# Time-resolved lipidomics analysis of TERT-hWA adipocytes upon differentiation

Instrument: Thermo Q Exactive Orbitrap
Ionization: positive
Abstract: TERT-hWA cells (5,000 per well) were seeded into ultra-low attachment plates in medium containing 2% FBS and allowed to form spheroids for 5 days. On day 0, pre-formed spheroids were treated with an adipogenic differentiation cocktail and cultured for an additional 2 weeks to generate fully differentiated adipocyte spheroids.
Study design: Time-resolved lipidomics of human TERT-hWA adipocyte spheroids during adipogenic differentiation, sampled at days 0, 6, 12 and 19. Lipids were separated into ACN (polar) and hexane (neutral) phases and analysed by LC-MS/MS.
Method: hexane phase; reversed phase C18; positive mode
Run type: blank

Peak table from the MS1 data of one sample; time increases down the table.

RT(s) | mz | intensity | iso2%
1175 | 702.5366 | 4.6e4 | -
1175 | 870.6920 | 4.5e4 | -
1175 | 258.1703 | 4.2e4 | -
1175 | 480.1581 | 4.1e4 | -
1178 | 881.7002 | 5.9e4 | -
1178 | 420.9687 | 5.1e4 | -
1178 | 371.8850 | 4.2e4 | -
1180 | 893.7003 | 1.6e5 | -
1180 | 385.7758 | 4.8e4 | -
1180 | 567.8929 | 4.3e4 | -
1180 | 371.1628 | 4.0e4 | -
1183 | 922.7873 | 1.4e5 | -
1183 | 927.7425 | 1.2e5 | -
1183 | 329.1576 | 5.1e4 | -
1186 | 686.4401 | 7.1e4 | -
1186 | 560.5216 | 6.3e4 | -
1186 | 896.8004 | 5.4e4 | -
1186 | 429.2616 | 5.2e4 | -
1186 | 442.3028 | 5.2e4 | -
1186 | 701.4088 | 4.6e4 | -
1186 | 322.2228 | 4.4e4 | -
1189 | 536.8034 | 6.2e4 | -
1189 | 588.5526 | 6.0e4 | -
1189 | 267.1206 | 5.5e4 | -
1189 | 391.1075 | 5.3e4 | -
1189 | 362.7593 | 5.2e4 | -
1189 | 538.8005 | 5.1e4 | -
1189 | 513.3717 | 4.1e4 | -
1189 | 352.1032 | 3.8e4 | -
1191 | 919.7163 | 1.3e5 | -
1191 | 762.8207 | 5.7e4 | -
1191 | 514.8763 | 5.4e4 | -
1191 | 439.8723 | 4.9e4 | -
1191 | 289.1415 | 4.5e4 | -
1194 | 651.8674 | 8.0e4 | -
1194 | 349.0603 | 7.1e4 | -
1194 | 732.6011 | 6.5e4 | -
1194 | 253.1425 | 4.8e4 | -
1194 | 385.2353 | 4.6e4 | -
1194 | 606.7879 | 4.4e4 | -
1197 | 583.8797 | 1.7e5 | -
1197 | 614.8193 | 1.4e5 | -
1197 | 335.1749 | 6.3e4 | -
1197 | 285.1312 | 6.0e4 | -
1197 | 563.8221 | 5.9e4 | -
1197 | 271.0331 | 5.8e4 | -
1197 | 394.3016 | 5.8e4 | -
1197 | 311.1470 | 5.7e4 | -
1197 | 330.3006 | 4.7e4 | -
1197 | 338.2324 | 4.5e4 | -
1199 | 737.5539 | 5.7e4 | -
1199 | 674.7755 | 4.5e4 | -
1199 | 820.7773 | 4.4e4 | -
1199 | 266.1965 | 4.1e4 | -
1202 | 1128.8036 | 7.2e4 | -
1202 | 283.2262 | 4.8e4 | -
1202 | 295.1518 | 4.2e4 | -
1205 | 828.8102 | 1.0e5 | -
1205 | 838.8391 | 1.0e5 | -
1205 | 945.7319 | 9.5e4 | 86
1205 | 684.8038 | 7.1e4 | -
1205 | 337.2353 | 5.2e4 | -
1205 | 326.2688 | 3.9e4 | -
1207 | 760.8229 | 1.6e5 | -
1207 | 782.7238 | 1.0e5 | -
1207 | 446.8882 | 7.8e4 | -
1207 | 427.8469 | 6.1e4 | -
1207 | 359.8592 | 5.0e4 | -
1207 | 455.3140 | 4.6e4 | -
1210 | 958.8806 | 1.1e5 | -
1210 | 787.6794 | 7.7e4 | -
1210 | 631.8101 | 5.0e4 | -
1210 | 300.2170 | 4.2e4 | -
1213 | 583.3782 | 8.9e4 | -
1213 | 368.2918 | 4.6e4 | -
1213 | 355.2817 | 4.5e4 | -
1215 | 304.2999 | 5.2e4 | -
1215 | 930.8480 | 5.0e4 | -
1215 | 610.6247 | 4.7e4 | -
1215 | 787.8423 | 4.0e4 | -
1218 | 752.7916 | 6.5e4 | -
1218 | 310.9132 | 6.2e4 | -
1218 | 400.2975 | 5.8e4 | -
1218 | 422.2903 | 5.6e4 | -
1218 | 777.8130 | 5.4e4 | -
1218 | 268.1756 | 5.3e4 | -
1220 | 575.5039 | 1.6e5 | -
1220 | 911.6835 | 1.5e5 | -
1220 | 964.8542 | 1.5e5 | -
1220 | 989.6999 | 1.2e5 | -
1220 | 1057.6883 | 1.1e5 | -
1220 | 577.5188 | 1.1e5 | -
1220 | 831.7447 | 8.8e4 | -
1220 | 987.8200 | 7.8e4 | -
1220 | 560.4235 | 7.4e4 | -
1220 | 952.8181 | 6.7e4 | -
1220 | 646.4596 | 5.7e4 | -
1220 | 974.8130 | 5.3e4 | -
1220 | 1125.6759 | 4.8e4 | -
1220 | 368.2646 | 4.6e4 | -
